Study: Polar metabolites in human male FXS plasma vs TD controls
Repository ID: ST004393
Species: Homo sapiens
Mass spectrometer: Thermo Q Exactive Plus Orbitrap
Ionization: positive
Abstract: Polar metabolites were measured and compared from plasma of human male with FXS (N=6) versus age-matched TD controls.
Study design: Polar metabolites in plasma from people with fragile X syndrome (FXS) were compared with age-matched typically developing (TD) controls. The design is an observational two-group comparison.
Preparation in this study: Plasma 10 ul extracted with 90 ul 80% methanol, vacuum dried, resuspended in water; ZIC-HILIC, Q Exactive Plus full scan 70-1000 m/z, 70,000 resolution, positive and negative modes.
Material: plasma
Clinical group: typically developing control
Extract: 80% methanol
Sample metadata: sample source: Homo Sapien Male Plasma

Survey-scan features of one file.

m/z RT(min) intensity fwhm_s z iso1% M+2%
142.050 6.03 1.0e5 13 - - -
133.133 6.03 8.0e4 13 - - -
248.169 6.03 7.0e4 50 - - -
201.159 6.03 5.7e4 11 - - -
161.128 6.05 2.3e5 24 - - -
170.129 6.05 2.0e5 76 - - -
163.098 6.05 1.1e5 33 - - -
129.139 6.05 9.8e4 69 - - -
168.077 6.05 8.9e4 37 - - -
252.191 6.05 8.4e4 30 - - -
186.076 6.05 8.3e4 39 - - -
161.071 6.05 7.4e4 20 - - -
239.149 6.05 7.3e4 26 - - -
199.063 6.05 7.2e4 9 - - -
302.121 6.05 6.6e4 11 - - -
150.091 6.05 6.0e4 13 - - -
167.101 6.05 5.9e4 13 - - -
186.112 6.08 2.9e5 14 - - -
178.086 6.08 2.0e5 16 - - -
130.061 6.08 1.8e5 13 - - -
213.159 6.08 8.7e4 43 - - -
134.071 6.08 6.6e4 14 - - -
161.096 6.08 6.1e4 14 - - -
185.165 6.08 6.0e4 17 - - -
133.079 6.08 5.7e4 11 - - -
172.133 6.08 5.5e4 11 - - -
227.102 6.08 5.2e4 24 - - -
186.124 6.10 4.4e5 107 - - -
111.055 6.10 4.1e5 29 - - -
188.128 6.10 3.8e5 14 - - -
182.081 6.10 2.3e5 17 - - -
133.097 6.10 1.8e5 71 - - -
223.107 6.10 7.2e4 20 - - -
210.133 6.10 6.6e4 26 - - -
226.107 6.10 5.0e4 7 - - -
257.113 6.10 4.8e4 9 - - -
156.113 6.13 1.9e5 73 - - -
185.071 6.13 7.8e4 27 - - -
106.099 6.13 7.6e4 40 - - -
112.039 6.13 6.8e4 19 - - -
133.105 6.13 5.1e4 10 - - -
105.106 6.13 5.0e4 9 - - -
263.123 6.15 3.5e5 21 - - -
141.066 6.15 2.0e5 84 - - -
128.082 6.15 1.9e5 64 - - -
132.121 6.15 1.5e5 40 - - -
270.217 6.15 7.9e4 27 - - -
119.060 6.15 7.7e4 26 - - -
114.128 6.15 7.6e4 31 - - -
295.129 6.15 7.2e4 10 - - -
196.108 6.15 7.2e4 21 - - -
212.105 6.15 7.1e4 6 - - -
144.927 6.15 5.9e4 24 - - -
178.072 6.15 5.7e4 23 - - -
150.077 6.17 4.7e5 26 - - -
114.103 6.17 4.0e5 34 - - -
128.954 6.17 1.9e5 31 - - -
167.081 6.17 1.8e5 70 - - -
165.113 6.17 1.7e5 60 - - -
212.118 6.17 1.7e5 77 - - -
159.076 6.17 1.7e5 40 - - -
209.092 6.17 9.9e4 66 - - -
189.113 6.17 8.1e4 39 - - -
71.061 6.17 8.0e4 26 - - -
174.102 6.17 7.2e4 16 - - -
178.097 6.17 7.0e4 29 - - -
220.118 6.17 5.8e4 11 - - -
108.045 6.17 5.7e4 17 - - -
136.067 6.17 4.7e4 6 - - -
277.061 6.20 1.3e5 49 - - -
267.058 6.20 1.3e5 19 - - -
173.092 6.20 9.2e4 41 - - -
170.117 6.20 8.6e4 20 - - -
278.903 6.20 7.8e4 17 - - -
179.081 6.20 7.8e4 36 - - -
236.149 6.20 6.0e4 17 - - -
204.134 6.22 1.3e5 19 - - -
101.071 6.22 1.2e5 103 - - -
190.050 6.22 9.3e4 27 - - -
146.117 6.22 7.7e4 29 - - -
177.095 6.22 5.4e4 6 - - -
136.087 6.25 1.4e5 50 - - -
283.123 6.25 1.2e5 19 - - -
261.144 6.25 1.1e5 24 - - -
132.065 6.25 1.0e5 66 - - -
182.048 6.25 9.6e4 13 - - -
122.077 6.25 5.5e4 11 - - -
187.108 6.27 2.6e5 44 - - -
316.175 6.27 1.0e5 17 - - -
215.102 6.27 8.3e4 40 - - -
225.123 6.29 7.0e4 26 - - -
163.144 6.29 5.3e4 10 - - -
284.331 6.29 4.7e4 9 - - -
105.074 6.32 3.9e5 16 - - -
155.081 6.32 2.4e5 53 - - -
123.092 6.32 1.9e5 67 - - -
137.059 6.32 1.8e5 56 - - -
204.087 6.32 1.4e5 41 - - -
107.061 6.32 1.3e5 56 - - -
160.088 6.32 1.2e5 11 - - -
